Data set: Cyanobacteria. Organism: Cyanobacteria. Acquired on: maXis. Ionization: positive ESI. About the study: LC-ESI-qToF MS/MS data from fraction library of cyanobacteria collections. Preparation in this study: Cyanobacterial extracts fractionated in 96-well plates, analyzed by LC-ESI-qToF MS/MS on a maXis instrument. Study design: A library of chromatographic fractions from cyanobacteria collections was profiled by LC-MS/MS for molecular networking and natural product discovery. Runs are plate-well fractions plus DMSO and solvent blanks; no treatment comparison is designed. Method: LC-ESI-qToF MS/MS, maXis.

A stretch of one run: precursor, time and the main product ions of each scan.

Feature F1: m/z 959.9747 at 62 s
{"productMz": [388.1615, 721.8926, 735.9712, 773.4164, 783.6122, 784.0580, 794.5703, 817.5795, 957.9951, 959.9664], "i": [361, 403, 262, 283, 290, 319, 248, 255, 354, 10000]}

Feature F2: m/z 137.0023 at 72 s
{"productMz": [95.0264, 97.9943, 98.9900, 99.9885, 106.9540, 106.9988, 108.0146, 108.9163, 108.9911, 110.1307, 116.0044, 116.9048, 119.9569, 121.0843, 125.0115, 134.9395, 134.9755], "i": [559, 2189, 782, 1486, 671, 10000, 623, 559, 927, 591, 5337, 623, 735, 751, 878, 639, 2205]}

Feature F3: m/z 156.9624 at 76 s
{"productMz": [88.9531, 95.0828, 97.9946, 106.9985, 107.0261, 107.9970, 113.9649, 115.9366, 115.9714, 116.0051, 116.9771, 117.0048, 117.9620, 119.9548, 124.9741, 125.0097, 126.0064, 127.0025, 128.9479, 133.0297, 133.9812, 134.9752, 136.9700, 137.0017, 141.9657, 142.9863, 146.0055, 147.0053], "i": [708, 813, 1671, 8418, 798, 768, 1024, 844, 873, 10000, 1009, 1536, 723, 813, 1220, 783, 844, 723, 798, 858, 1160, 1656, 1099, 919, 919, 844, 5498, 768]}

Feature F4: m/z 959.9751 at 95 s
{"productMz": [207.0669, 423.3408, 462.7224, 544.7816, 711.8526, 740.1937, 742.7083, 780.7283, 812.2779, 815.3893, 816.6743, 826.8127, 959.9638], "i": [403, 470, 425, 425, 448, 425, 437, 482, 739, 403, 425, 504, 10000]}

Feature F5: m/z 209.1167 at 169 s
{"productMz": [103.0566, 113.0233, 121.1017, 129.8578, 130.0211, 139.0556, 148.0857, 151.0769, 161.0994, 165.0567, 165.0959, 171.0761, 174.9848, 175.0559, 177.0709, 184.9729, 185.0666, 186.9583, 188.0878, 189.0662, 190.0462, 191.0665, 191.1033, 192.1037, 193.0814, 196.0924, 207.1355, 209.1153], "i": [365, 332, 282, 376, 282, 315, 304, 1155, 630, 354, 326, 293, 287, 276, 287, 315, 337, 614, 282, 298, 287, 304, 1460, 332, 287, 298, 326, 10000]}

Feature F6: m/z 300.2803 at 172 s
{"productMz": [113.0953, 133.1053, 140.1426, 146.0317, 203.0624, 204.0932, 211.0611, 219.1020, 220.1037, 221.0806, 223.0929, 225.1206, 229.0869, 231.0389, 233.0702, 244.0812, 257.2451, 261.1288, 263.1671, 263.7372, 264.2351, 270.1072, 271.0828, 280.0993, 283.0934, 283.1588, 289.0095, 300.2767], "i": [335, 391, 820, 323, 341, 329, 329, 559, 428, 373, 528, 354, 360, 609, 341, 348, 826, 323, 540, 335, 348, 379, 323, 360, 379, 329, 385, 10000]}

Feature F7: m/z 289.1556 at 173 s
{"productMz": [99.0453, 138.0913, 145.0616, 162.0557, 173.1362, 177.0920, 180.1029, 195.0459, 205.0839, 209.1139, 210.1215, 211.0915, 215.1043, 220.0519, 224.0796, 225.0638, 227.0478, 230.0114, 239.0545, 244.1421, 247.0692, 251.0740, 261.1595, 271.0927, 271.1254, 272.1284, 273.1293, 289.1520], "i": [776, 776, 762, 776, 776, 1768, 790, 819, 762, 1164, 1006, 1221, 733, 862, 762, 1149, 790, 804, 776, 1279, 905, 733, 833, 991, 1063, 2040, 1781, 10000]}

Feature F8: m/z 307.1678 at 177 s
{"productMz": [48.9195, 110.1063, 136.0745, 150.0930, 154.0855, 158.9643, 162.0599, 204.1000, 206.0799, 216.1392, 227.0809, 241.0997, 248.1457, 256.1207, 262.1395, 271.1341, 272.1289, 273.1322, 273.1823, 274.1137, 289.1544, 289.1923, 290.1389, 291.1371, 292.1378, 305.1507, 305.1742, 307.1635], "i": [610, 650, 810, 620, 5400, 620, 1360, 660, 1000, 850, 1000, 760, 650, 1250, 830, 840, 4009, 1410, 780, 960, 1851, 1420, 7998, 2209, 1180, 2321, 1090, 10000]}

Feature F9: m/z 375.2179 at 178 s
{"productMz": [119.0820, 120.0614, 131.0079, 131.0900, 149.0901, 149.1192, 155.0490, 168.0774, 203.1418, 205.1210, 215.0906, 240.0927, 241.1176, 261.1128, 262.0721, 279.1874, 286.1710, 297.1208, 298.0867, 312.0184, 317.2255, 331.1142, 336.1200, 357.1051, 360.1656, 373.1629, 373.1987, 375.2154], "i": [867, 1033, 978, 1070, 978, 849, 849, 886, 886, 1107, 1070, 959, 996, 1033, 1125, 978, 922, 886, 904, 1015, 1199, 1569, 904, 1384, 922, 1052, 2233, 10000]}

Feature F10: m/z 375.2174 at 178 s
{"productMz": [109.1007, 133.1007, 136.0815, 152.0770, 156.1040, 181.0872, 183.0315, 189.1244, 197.0299, 198.0841, 201.0904, 220.1493, 232.1019, 241.9651, 243.0934, 251.0613, 253.0774, 263.0912, 263.1267, 270.2413, 271.0762, 279.0597, 295.9018, 297.1170, 331.1178, 342.2007, 345.1414, 357.1690], "i": [8826, 9268, 7061, 7793, 7793, 7352, 7793, 7502, 7352, 8531, 8089, 7352, 7648, 9559, 7352, 8676, 7502, 7648, 10000, 7352, 7944, 7061, 7502, 9117, 7352, 7648, 7793, 7207]}

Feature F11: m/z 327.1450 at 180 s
{"productMz": [123.0787, 141.0931, 147.0798, 149.0487, 155.0836, 157.1127, 209.0620, 209.1023, 213.1248, 216.1427, 223.0939, 224.0140, 227.0838, 229.0706, 262.1590, 263.1111, 265.1743, 267.0802, 270.1497, 275.1746, 283.0650, 285.2743, 286.0767, 289.1516, 289.1787, 290.1729, 294.2778, 325.1990], "i": [7673, 6576, 5342, 7261, 6576, 8491, 6988, 6025, 5342, 6437, 6437, 6576, 7394, 6303, 5479, 6025, 5479, 7533, 8218, 6303, 6988, 10000, 5342, 6025, 6849, 6988, 6988, 9588]}

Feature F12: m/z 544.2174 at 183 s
{"productMz": [133.0638, 140.9866, 159.0771, 161.0932, 162.9817, 165.8501, 167.0802, 191.0911, 223.0973, 255.1165, 256.1184, 257.1256, 271.1436, 272.1505, 289.1528, 290.1534, 290.1880, 327.1359, 335.0915, 422.2024, 446.2100, 447.2156, 449.9330, 464.2151, 480.4840, 489.4880, 501.2219, 513.7624], "i": [1097, 1140, 1182, 1245, 1434, 1140, 1097, 1350, 1245, 1498, 1646, 1393, 1962, 1519, 10000, 1984, 1097, 1750, 1097, 1666, 1582, 1688, 1140, 4050, 2405, 1140, 1329, 1118]}

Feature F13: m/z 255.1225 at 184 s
{"productMz": [105.0624, 121.0995, 126.9507, 131.0865, 132.9399, 145.0999, 161.0611, 162.9766, 165.0594, 167.9200, 169.0826, 177.0840, 178.9561, 179.1079, 184.0642, 188.0031, 191.9809, 194.0724, 196.9712, 199.0718, 199.1532, 215.0788, 229.0856, 240.0432, 244.1309, 247.0440, 253.0831, 255.1203], "i": [617, 957, 695, 648, 617, 679, 648, 648, 617, 849, 648, 648, 679, 787, 880, 648, 926, 710, 849, 941, 633, 741, 771, 741, 1327, 725, 725, 10000]}

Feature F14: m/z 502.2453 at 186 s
{"productMz": [109.0699, 121.0973, 156.9182, 183.0745, 205.9341, 207.1183, 228.0836, 250.0680, 252.0840, 253.0869, 255.1396, 259.1660, 276.0833, 279.0576, 281.0995, 283.1420, 307.1577, 333.1889, 350.0394, 371.6668, 386.1606, 415.0884, 415.1452, 470.2143, 477.9974, 483.0890, 500.2308, 502.2384], "i": [1215, 815, 932, 815, 815, 799, 915, 1847, 1148, 915, 782, 1031, 782, 782, 1048, 882, 799, 815, 799, 948, 1098, 832, 882, 799, 948, 882, 1298, 10000]}

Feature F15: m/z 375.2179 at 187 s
{"productMz": [92.0543, 119.0494, 135.0804, 136.0815, 140.0760, 147.1160, 150.0905, 195.0347, 214.0672, 214.1051, 231.0932, 243.9381, 245.1115, 255.1618, 271.1579, 297.1252, 306.2618, 310.0421, 315.0526, 316.2259, 317.1793, 335.2374, 355.1907, 357.2068, 359.1577, 370.4476, 373.1968, 375.2150], "i": [236, 257, 231, 236, 231, 231, 231, 251, 241, 257, 257, 246, 236, 308, 267, 293, 282, 236, 282, 251, 262, 282, 344, 359, 257, 308, 851, 10000]}

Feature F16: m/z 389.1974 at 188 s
{"productMz": [110.9780, 179.0654, 188.0850, 206.1598, 211.1102, 230.2257, 245.1127, 247.1285, 247.8946, 250.0689, 252.0802, 285.1490, 289.1389, 302.1424, 303.1190, 304.1600, 305.1438, 322.1076, 327.1924, 329.1830, 341.1352, 342.1381, 343.1500, 345.1646, 369.1690, 371.1819, 374.2020, 387.1773], "i": [1308, 1349, 1288, 1451, 1553, 1451, 2515, 1553, 1553, 1881, 1493, 2617, 1656, 1574, 1349, 1247, 2064, 1451, 1799, 1227, 1636, 1553, 2678, 2658, 1758, 1493, 2085, 10000]}

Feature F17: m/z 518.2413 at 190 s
{"productMz": [121.0294, 179.0548, 201.1666, 213.0754, 235.0555, 250.0683, 251.0706, 252.0818, 275.1615, 291.1635, 293.1385, 310.9505, 313.0070, 328.1259, 386.1573, 387.1611, 388.1782, 389.1736, 405.1212, 419.1249, 424.3033, 442.4836, 468.2097, 486.2071, 489.4961, 507.4998, 515.2921, 518.2344], "i": [897, 755, 769, 798, 798, 5342, 1254, 1482, 1239, 755, 840, 784, 798, 812, 4915, 2336, 2336, 1097, 812, 784, 812, 798, 1068, 1268, 1410, 1681, 912, 10000]}

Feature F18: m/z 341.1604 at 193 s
{"productMz": [108.0166, 119.0864, 121.0710, 127.0412, 131.0831, 136.9490, 145.1000, 177.9910, 213.0759, 227.0899, 237.1093, 238.1096, 247.0944, 250.1980, 262.0495, 263.1622, 265.1039, 269.1365, 271.1353, 301.7575, 304.2381, 308.1002, 311.2313, 312.1484, 325.3485, 326.1244, 339.1756, 341.1566], "i": [192, 206, 304, 213, 286, 192, 195, 199, 463, 326, 1064, 297, 224, 239, 329, 271, 413, 203, 297, 195, 206, 224, 199, 199, 206, 203, 550, 10000]}

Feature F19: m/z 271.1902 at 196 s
{"productMz": [57.9008, 90.9653, 119.0843, 130.0848, 131.0012, 135.0805, 144.1068, 151.0406, 163.0198, 167.1164, 170.0468, 170.9772, 181.0975, 194.9932, 205.0612, 209.9638, 210.0446, 211.1439, 231.0208, 237.1199, 238.9654, 240.1545, 242.0984, 249.0336, 251.1991, 268.1874, 269.1332, 271.1879], "i": [340, 386, 333, 413, 386, 399, 346, 459, 366, 373, 326, 393, 346, 346, 333, 406, 413, 366, 326, 393, 366, 340, 333, 519, 519, 393, 2037, 10000]}

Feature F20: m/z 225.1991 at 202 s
{"productMz": [105.0748, 109.1012, 116.0437, 120.9507, 131.0445, 133.0398, 134.9834, 143.1171, 149.0950, 154.9698, 164.0598, 166.9827, 168.9560, 175.0744, 181.0820, 182.0607, 187.1446, 190.0626, 191.0825, 193.9413, 194.0855, 195.0732, 196.0951, 207.1414, 210.0801, 211.0323, 213.0466, 225.1952], "i": [870, 853, 853, 970, 836, 853, 936, 1137, 1405, 953, 1121, 886, 920, 903, 1003, 936, 836, 936, 853, 870, 1003, 886, 853, 1121, 920, 1003, 920, 10000]}

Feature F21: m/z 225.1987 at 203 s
{"productMz": [101.0561, 101.9504, 105.0748, 126.0331, 141.9575, 142.9814, 143.0361, 144.0615, 147.1137, 160.9909, 163.1090, 173.0709, 173.1337, 176.0396, 182.0555, 182.0792, 182.1146, 189.1687, 192.0970, 200.0899, 204.0911, 207.1771, 208.0533, 210.0565, 213.1395, 215.0791, 223.1373, 225.1948], "i": [652, 627, 797, 731, 692, 640, 627, 770, 731, 666, 809, 744, 836, 652, 640, 744, 718, 797, 744, 823, 862, 705, 731, 770, 797, 731, 718, 10000]}

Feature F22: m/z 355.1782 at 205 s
{"productMz": [132.0879, 135.1199, 142.0809, 150.0639, 155.0715, 159.1101, 169.1036, 171.1127, 176.0661, 217.1595, 227.0918, 241.0932, 242.0708, 255.0605, 271.2077, 276.9376, 277.1388, 293.1355, 295.1214, 324.0614, 325.8801, 326.0530, 337.3878, 339.1867, 353.1701, 353.2422, 353.3020, 355.1744], "i": [1075, 1053, 1075, 1162, 943, 1009, 1075, 965, 1140, 987, 965, 1118, 1184, 1031, 1162, 943, 1140, 1009, 1382, 1031, 965, 1294, 1053, 1754, 6709, 1666, 921, 10000]}

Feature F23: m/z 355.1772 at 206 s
{"productMz": [121.0975, 125.0586, 133.0618, 135.0875, 138.0694, 153.9680, 161.0768, 167.0548, 174.0253, 179.0763, 187.1120, 195.0822, 215.0850, 219.1290, 224.9536, 227.0879, 237.1039, 238.1101, 244.1095, 251.1266, 251.1802, 270.9226, 278.1179, 308.1670, 331.1581, 339.1921, 353.1693, 355.1736], "i": [258, 249, 229, 253, 258, 313, 283, 278, 238, 258, 229, 238, 268, 258, 258, 1143, 283, 432, 229, 363, 253, 383, 244, 278, 234, 323, 1571, 10000]}

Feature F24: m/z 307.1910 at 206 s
{"productMz": [99.0434, 121.0646, 123.0789, 137.0097, 147.0776, 151.1264, 155.0045, 156.0943, 161.0945, 163.1116, 165.0287, 167.0702, 171.1075, 175.1166, 182.1066, 187.1120, 205.9087, 217.0452, 233.9129, 244.1748, 247.0257, 247.1727, 263.2013, 271.1651, 273.1812, 301.1325, 305.1297, 305.1708], "i": [4787, 4188, 4360, 4188, 4188, 3846, 4956, 3846, 3674, 3846, 5128, 3931, 4787, 4188, 3589, 4273, 4615, 3931, 5128, 3762, 3762, 3931, 4530, 4103, 7605, 4188, 7436, 10000]}

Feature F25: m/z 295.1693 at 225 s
{"productMz": [97.0686, 123.1208, 129.0540, 137.1378, 143.0028, 143.1051, 157.1026, 160.1334, 171.0980, 173.1321, 183.1366, 189.1101, 195.0488, 207.1213, 208.0906, 215.1783, 231.0541, 235.1655, 240.0589, 243.1339, 246.1067, 258.9498, 261.2242, 275.2007, 279.1735, 293.2132, 293.2423, 295.1657], "i": [573, 677, 596, 561, 573, 608, 619, 782, 689, 888, 573, 958, 573, 619, 654, 736, 701, 993, 631, 619, 713, 666, 573, 1449, 573, 876, 771, 10000]}

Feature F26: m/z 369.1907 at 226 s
{"productMz": [109.1012, 117.0751, 142.0902, 178.0662, 187.0085, 191.0777, 193.0138, 204.1331, 233.1281, 238.1753, 251.1279, 252.1380, 267.1320, 268.1362, 281.9445, 289.1718, 291.1520, 292.0255, 300.0970, 308.0620, 320.0465, 322.1546, 325.1393, 329.1399, 355.2009, 367.1188, 367.2074, 369.1880], "i": [1060, 873, 1022, 1227, 1022, 1263, 1003, 1022, 873, 911, 2435, 985, 1078, 1134, 930, 2361, 892, 967, 892, 1041, 911, 1003, 5928, 1263, 948, 1097, 985, 10000]}

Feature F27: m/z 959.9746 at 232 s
{"productMz": [153.0459, 176.0292, 183.1288, 259.0878, 305.1663, 376.1743, 411.0240, 526.3040, 594.9376, 595.2289, 602.0757, 630.5040, 646.8204, 676.3414, 687.0461, 696.0170, 733.3173, 733.8940, 759.5969, 760.3102, 763.3701, 804.0801, 834.1666, 873.2781, 873.8605, 881.9100, 958.4668, 959.9681], "i": [672, 656, 1008, 689, 723, 790, 689, 706, 740, 773, 941, 656, 723, 756, 672, 773, 656, 656, 706, 756, 672, 756, 790, 908, 689, 706, 672, 10000]}

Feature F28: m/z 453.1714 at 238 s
{"productMz": [119.0820, 135.0804, 155.0391, 167.0906, 192.0031, 195.0348, 195.0626, 227.1768, 237.0830, 245.0835, 247.1036, 275.1054, 275.2110, 282.0948, 293.0943, 305.1658, 334.0288, 339.0418, 340.1568, 342.1493, 357.1970, 373.1559, 373.2205, 425.8257, 453.1673], "i": [632, 603, 546, 632, 718, 733, 690, 560, 503, 575, 819, 747, 733, 532, 632, 618, 517, 517, 560, 560, 603, 690, 632, 546, 10000]}

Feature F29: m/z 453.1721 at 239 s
{"productMz": [137.0957, 195.0625, 275.0558, 280.2292, 281.0921, 290.1678, 297.0155, 307.1643, 311.1436, 311.9867, 341.2405, 343.0555, 343.7784, 350.9113, 356.8569, 364.1160, 373.4263, 387.1107, 402.0903, 407.1025, 410.1360, 410.7651, 417.0819, 432.3230, 438.2527, 444.0969, 451.2642, 453.1691], "i": [394, 760, 385, 554, 432, 413, 404, 404, 451, 404, 469, 469, 507, 432, 432, 432, 413, 404, 535, 423, 413, 451, 423, 507, 432, 460, 413, 10000]}

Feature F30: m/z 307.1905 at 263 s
{"productMz": [52.0128, 107.0459, 119.0822, 123.0436, 135.1176, 153.0483, 165.0544, 165.0869, 167.0471, 195.0992, 205.0802, 205.1200, 206.0892, 206.1277, 207.0992, 207.1290, 208.1031, 214.1316, 220.1364, 221.1133, 247.1303, 247.1837, 261.1446, 264.9025, 282.1119, 304.8637, 305.1693, 307.1886], "i": [479, 1990, 438, 380, 429, 405, 1214, 454, 471, 1049, 520, 776, 438, 10000, 2073, 1338, 396, 413, 520, 619, 2395, 529, 974, 421, 429, 380, 1074, 2534]}

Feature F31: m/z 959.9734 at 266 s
{"productMz": [109.1013, 149.0976, 289.1791, 311.0879, 341.1675, 491.1328, 589.8317, 607.2045, 613.3060, 646.1320, 652.0851, 679.5750, 713.7926, 725.6783, 751.8110, 758.4397, 817.0958, 817.8469, 820.1823, 825.8922, 830.3252, 840.9113, 852.6509, 877.4234, 879.7360, 881.7856, 948.8721, 959.9674], "i": [674, 708, 658, 658, 708, 928, 759, 708, 725, 809, 860, 742, 860, 674, 776, 692, 826, 692, 928, 692, 674, 742, 674, 860, 674, 843, 759, 10000]}

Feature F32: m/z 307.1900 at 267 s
{"productMz": [121.0253, 123.0812, 137.0237, 147.0808, 165.0505, 195.0960, 198.2559, 206.0974, 206.1270, 207.0982, 208.1033, 212.9160, 219.1340, 221.1199, 231.1690, 246.1238, 247.1304, 247.1665, 248.1306, 261.1448, 284.9170, 287.1655, 289.1369, 290.1785, 305.1482, 305.1686, 305.2092, 307.1902], "i": [845, 676, 628, 1268, 616, 978, 688, 664, 3127, 10000, 1027, 797, 1051, 1545, 761, 664, 6558, 1027, 894, 604, 785, 652, 628, 894, 1654, 1619, 785, 6089]}

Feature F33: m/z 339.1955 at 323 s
{"productMz": [91.0527, 98.0989, 107.0878, 119.0823, 121.0624, 131.1038, 155.1111, 157.0979, 178.1346, 181.1099, 182.2033, 200.1487, 217.1184, 219.0612, 223.1690, 241.0746, 242.1543, 247.1664, 254.0601, 257.0796, 269.1433, 271.1847, 276.1464, 306.8964, 323.1981, 324.2019, 337.1057, 339.1934], "i": [267, 317, 256, 250, 239, 239, 256, 284, 256, 278, 256, 328, 345, 245, 300, 295, 256, 250, 267, 250, 300, 406, 250, 289, 1207, 400, 623, 10000]}

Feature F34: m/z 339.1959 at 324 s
{"productMz": [110.0638, 137.0539, 137.0982, 151.0040, 181.0392, 192.0832, 193.1245, 195.1363, 202.1249, 207.1386, 227.7443, 254.0728, 259.2863, 265.1973, 270.8767, 271.0831, 277.0667, 281.0664, 297.0536, 301.2205, 316.1279, 321.1086, 323.1981, 324.2009, 333.1530, 337.1097, 337.1969, 339.1924], "i": [249, 233, 244, 244, 259, 249, 290, 249, 228, 363, 218, 275, 249, 342, 259, 270, 264, 228, 223, 570, 228, 285, 1364, 534, 270, 378, 233, 10000]}

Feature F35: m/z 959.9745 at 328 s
{"productMz": [269.1205, 287.1148, 339.2437, 340.1021, 341.2078, 359.1394, 362.1821, 369.2042, 383.2947, 459.0266, 631.9437, 649.2266, 663.2321, 687.2753, 701.4828, 707.3780, 764.0240, 770.3858, 782.0526, 789.4672, 844.0652, 867.2944, 872.7718, 884.9204, 887.7112, 891.9265, 916.3008, 959.9663], "i": [652, 750, 652, 701, 718, 701, 881, 701, 995, 800, 1044, 767, 718, 685, 800, 701, 685, 734, 685, 718, 685, 718, 669, 685, 800, 767, 734, 10000]}

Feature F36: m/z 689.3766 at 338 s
{"productMz": [98.1306, 111.0391, 189.0831, 190.0999, 203.0629, 205.0502, 213.0352, 213.1282, 219.0954, 231.0994, 231.1393, 232.1055, 235.0622, 260.9044, 271.1283, 332.1044, 333.0699, 337.1469, 339.1926, 355.1567, 356.9142, 357.1416, 357.2018, 358.2050, 373.1599, 551.2775, 570.1757, 672.3621], "i": [980, 784, 1320, 1158, 802, 1052, 802, 873, 1230, 2710, 980, 838, 1622, 873, 1444, 927, 802, 820, 1765, 1729, 1052, 820, 10000, 2406, 802, 1088, 802, 1194]}

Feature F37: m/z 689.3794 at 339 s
{"productMz": [96.0264, 121.0647, 155.0690, 191.0649, 194.0302, 196.8543, 205.0843, 217.0482, 219.0909, 230.0963, 230.1295, 231.0983, 235.0647, 253.0732, 257.0703, 271.1304, 311.1757, 312.1806, 339.1915, 357.2042, 358.2027, 373.1667, 391.1750, 439.9717, 611.0262, 615.6744, 671.3608, 689.3742], "i": [680, 711, 696, 1252, 804, 757, 742, 757, 711, 1453, 649, 1715, 711, 649, 726, 1175, 649, 696, 3262, 10000, 2102, 1020, 1051, 696, 680, 680, 680, 912]}

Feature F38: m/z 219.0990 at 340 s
{"productMz": [103.0284, 105.0822, 112.0361, 121.0417, 121.0975, 122.0567, 128.0679, 130.0803, 133.1017, 135.0413, 138.0507, 146.1137, 148.0616, 152.0453, 154.0668, 165.0901, 167.0791, 169.0750, 171.0320, 178.0803, 178.2064, 183.0304, 183.0990, 187.0862, 192.0446, 196.0921, 205.0977, 213.0408], "i": [997, 1246, 1192, 1014, 1014, 2064, 1174, 1121, 1228, 1708, 997, 1228, 1797, 1157, 997, 1637, 1282, 1743, 1940, 2722, 1282, 1317, 1708, 7827, 1050, 10000, 3398, 1282]}

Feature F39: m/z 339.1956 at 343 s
{"productMz": [105.0627, 109.0868, 133.1009, 134.0648, 147.0752, 149.1316, 151.1093, 185.0379, 195.0295, 200.9553, 207.0958, 208.9008, 222.0289, 229.1102, 232.0387, 242.2848, 255.0988, 278.1811, 301.2096, 306.1754, 317.2154, 319.2178, 323.1999, 324.2049, 326.8694, 337.0997, 337.1779, 339.1934], "i": [374, 477, 415, 425, 436, 446, 425, 374, 799, 488, 467, 446, 384, 446, 415, 903, 405, 405, 789, 498, 986, 457, 799, 457, 540, 498, 529, 10000]}

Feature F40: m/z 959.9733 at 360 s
{"productMz": [226.9492, 363.1828, 407.1834, 448.9467, 493.2831, 528.2186, 529.0789, 565.7592, 565.8917, 695.7961, 735.4366, 761.4847, 791.3923, 814.2308, 825.0743, 826.7903, 853.1913, 858.3208, 858.6065, 858.7231, 870.6800, 874.0837, 876.0620, 880.5743, 900.6500, 938.6846, 941.8285, 959.9667], "i": [692, 554, 538, 800, 754, 554, 554, 646, 877, 554, 569, 831, 615, 723, 538, 554, 646, 846, 600, 892, 585, 723, 554, 554, 600, 585, 646, 10000]}

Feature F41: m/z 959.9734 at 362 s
{"productMz": [125.0920, 292.1992, 301.1707, 341.9657, 421.1453, 445.2392, 445.8021, 535.2498, 601.2749, 604.1578, 628.8707, 685.2369, 761.3420, 789.7360, 810.6286, 817.9210, 830.0901, 832.2131, 843.5799, 845.2224, 852.2151, 873.7485, 878.9097, 886.3956, 899.5097, 907.5803, 917.9045, 959.9641], "i": [580, 728, 512, 660, 553, 553, 647, 687, 539, 795, 593, 660, 553, 526, 539, 593, 566, 539, 674, 512, 539, 553, 526, 755, 553, 553, 620, 10000]}

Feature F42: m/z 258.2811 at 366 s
{"productMz": [95.0846, 129.0540, 137.0982, 157.0107, 159.0272, 161.1374, 163.1446, 175.1113, 179.0656, 196.0926, 198.9216, 207.1730, 208.1740, 216.9278, 218.9022, 218.9699, 219.0082, 227.1800, 233.0574, 236.9351, 237.9666, 239.1378, 240.2656, 252.9890, 254.9524, 256.2615, 256.2979, 258.2782], "i": [704, 515, 641, 503, 465, 490, 616, 465, 465, 477, 666, 503, 452, 465, 540, 452, 515, 515, 490, 666, 691, 691, 553, 477, 678, 1282, 829, 10000]}

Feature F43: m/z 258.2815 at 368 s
{"productMz": [57.9023, 109.1012, 121.0317, 121.1040, 123.1119, 127.1505, 137.0609, 142.9528, 144.0662, 172.9216, 186.0625, 189.1684, 193.0719, 198.9400, 200.9184, 202.8697, 217.9785, 218.9429, 226.0923, 228.0718, 234.9390, 239.0977, 239.1655, 240.2624, 252.9699, 253.9585, 256.2990, 258.2782], "i": [539, 498, 407, 478, 448, 468, 448, 620, 417, 559, 580, 905, 549, 448, 387, 488, 407, 722, 529, 407, 468, 437, 458, 468, 427, 437, 2634, 10000]}

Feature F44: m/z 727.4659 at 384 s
{"productMz": [166.0939, 180.0630, 199.0888, 226.9495, 275.0427, 301.1633, 304.2695, 360.1300, 375.2132, 391.2296, 431.1529, 490.2108, 549.8054, 559.0327, 614.2817, 621.2469, 640.3214, 644.7560, 646.4147, 663.4520, 670.7104, 675.3419, 681.2512, 683.4971, 706.4727, 725.3685, 725.4470, 727.4603], "i": [419, 376, 402, 402, 385, 376, 368, 453, 428, 453, 376, 428, 419, 410, 385, 436, 368, 496, 453, 376, 376, 368, 402, 376, 462, 582, 436, 10000]}

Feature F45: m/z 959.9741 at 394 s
{"productMz": [189.1296, 283.1461, 295.1053, 419.2221, 431.1331, 434.9061, 474.6713, 512.2674, 513.2003, 630.2446, 654.7770, 674.2627, 686.8118, 758.7967, 768.0022, 777.0190, 812.1540, 848.9595, 855.1293, 869.8120, 883.7023, 896.3250, 901.7145, 907.4131, 910.0651, 932.1366, 955.2106, 959.9677], "i": [539, 622, 525, 746, 552, 566, 580, 718, 580, 608, 594, 539, 690, 539, 663, 552, 635, 856, 608, 649, 704, 552, 525, 704, 649, 622, 690, 10000]}

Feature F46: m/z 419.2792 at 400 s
{"productMz": [206.0916, 247.0914, 263.7279, 269.9538, 289.1477, 300.9149, 307.2244, 307.8946, 308.9117, 309.1776, 319.2166, 321.2978, 333.1567, 335.1833, 339.1961, 340.7227, 341.2042, 350.8969, 352.8831, 362.8567, 373.1615, 375.8460, 392.9048, 398.2051, 417.3833, 419.2747], "i": [637, 623, 793, 609, 609, 737, 609, 680, 793, 652, 1304, 538, 694, 552, 609, 538, 538, 652, 1360, 552, 552, 609, 496, 595, 595, 10000]}

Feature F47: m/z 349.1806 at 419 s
{"productMz": [120.0791, 159.1141, 174.1515, 195.1074, 221.8659, 234.9065, 249.9184, 265.8883, 270.3105, 288.0331, 288.9221, 302.1732, 308.9958, 313.3211, 313.3810, 313.8815, 330.1522, 335.1507, 337.2162, 347.1787, 347.2574, 349.1776], "i": [566, 612, 673, 718, 627, 734, 780, 673, 596, 627, 765, 535, 887, 551, 718, 612, 642, 612, 642, 581, 627, 10000]}

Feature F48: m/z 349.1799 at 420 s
{"productMz": [151.1092, 157.0556, 170.9643, 215.1755, 220.9329, 221.0838, 235.1244, 252.0940, 264.8992, 270.3134, 271.3159, 282.9080, 283.1625, 284.8731, 289.1926, 300.8976, 302.8841, 304.0753, 308.9046, 309.8780, 321.1087, 327.1572, 333.2875, 342.3890, 347.1118, 347.1877, 347.2935, 349.1751], "i": [470, 460, 573, 378, 583, 440, 399, 654, 429, 818, 378, 481, 358, 603, 552, 358, 358, 378, 501, 450, 378, 593, 419, 685, 378, 358, 409, 10000]}

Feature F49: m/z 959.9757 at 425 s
{"productMz": [339.1410, 411.1770, 432.9734, 459.9480, 462.3115, 494.1497, 679.9274, 711.0669, 738.8135, 750.8389, 780.8395, 806.6832, 823.7823, 828.7482, 833.2004, 840.8934, 847.7002, 858.3262, 866.8372, 872.5893, 872.9127, 882.8788, 887.1714, 894.8036, 897.6715, 910.7123, 957.4865, 959.9647], "i": [611, 611, 849, 628, 696, 628, 713, 747, 764, 832, 798, 781, 781, 679, 696, 628, 628, 662, 679, 662, 815, 645, 662, 1223, 679, 713, 662, 10000]}

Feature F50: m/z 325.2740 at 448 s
{"productMz": [119.0799, 147.0751, 171.0323, 203.1788, 211.0612, 222.0376, 225.1028, 241.0096, 249.1887, 262.1013, 264.0608, 265.0060, 265.1454, 266.9113, 278.1012, 285.2845, 286.3127, 296.9849, 307.1824, 317.3924, 323.1949, 323.2538, 325.2708], "i": [452, 423, 348, 414, 442, 348, 357, 376, 376, 395, 423, 367, 470, 452, 499, 376, 828, 367, 517, 612, 1327, 602, 10000]}

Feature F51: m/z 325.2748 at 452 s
{"productMz": [154.0915, 190.9704, 205.1269, 214.0500, 228.8841, 228.9684, 240.8861, 260.0785, 260.9330, 282.2857, 284.1480, 285.2782, 285.9861, 286.3160, 323.2025, 323.3094], "i": [4493, 5840, 4493, 5503, 5617, 4156, 3931, 5280, 4156, 6741, 4379, 3371, 4493, 5617, 10000, 4156]}
